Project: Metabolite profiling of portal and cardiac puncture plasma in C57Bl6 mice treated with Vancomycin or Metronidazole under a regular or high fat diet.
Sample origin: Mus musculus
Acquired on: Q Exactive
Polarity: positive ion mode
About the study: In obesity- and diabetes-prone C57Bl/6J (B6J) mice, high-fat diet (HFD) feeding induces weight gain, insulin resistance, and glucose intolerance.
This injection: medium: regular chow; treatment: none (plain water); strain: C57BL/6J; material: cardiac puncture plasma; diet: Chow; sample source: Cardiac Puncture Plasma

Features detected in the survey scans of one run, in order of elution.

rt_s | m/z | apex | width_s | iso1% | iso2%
108 | 266.013 | 2.2e5 | 2 | - | -
108 | 362.214 | 2.0e5 | 6 | - | -
109 | 437.190 | 1.8e6 | 3 | 24 | -
109 | 387.199 | 1.1e6 | 5 | - | -
109 | 397.198 | 8.7e5 | 3 | - | -
109 | 369.222 | 8.5e5 | 3 | 27 | -
109 | 453.164 | 3.6e5 | 3 | - | -
109 | 181.121 | 3.6e5 | 8 | - | -
109 | 136.083 | 3.1e5 | 3 | - | -
109 | 408.256 | 2.7e5 | 2 | - | -
109 | 196.125 | 2.5e5 | 5 | - | -
109 | 147.064 | 2.4e5 | 1 | - | -
109 | 103.800 | 2.3e5 | 2 | - | -
109 | 240.122 | 1.9e5 | 3 | - | -
109 | 218.116 | 3.3e5 | 3 | - | -
109 | 175.096 | 2.6e5 | 2 | - | -
109 | 233.130 | 2.6e5 | 2 | - | -
109 | 144.981 | 2.6e5 | 6 | - | -
109 | 282.168 | 2.4e5 | 4 | - | -
109 | 164.070 | 2.2e5 | 4 | - | -
109 | 640.434 | 2.0e5 | 4 | - | -
109 | 279.121 | 1.8e5 | 2 | - | -
109 | 219.136 | 1.7e5 | 5 | - | -
109 | 299.183 | 1.2e6 | 8 | - | -
109 | 244.161 | 9.6e5 | 4 | - | -
109 | 227.163 | 8.2e5 | 4 | - | -
109 | 278.194 | 7.7e5 | 3 | - | -
109 | 283.150 | 6.5e5 | 3 | - | -
109 | 260.184 | 5.6e5 | 3 | - | -
109 | 224.135 | 3.9e5 | 2 | - | -
109 | 392.298 | 3.7e5 | 3 | - | -
109 | 427.191 | 3.6e5 | 2 | - | -
109 | 133.064 | 3.1e5 | 2 | - | -
109 | 263.162 | 3.0e5 | 1 | - | -
109 | 275.256 | 2.9e5 | 2 | - | -
109 | 262.199 | 2.7e5 | 4 | - | -
109 | 381.214 | 2.7e5 | 3 | - | -
109 | 132.530 | 2.6e5 | 3 | - | -
109 | 348.199 | 2.1e5 | 4 | - | -
109 | 258.132 | 2.0e5 | 1 | - | -
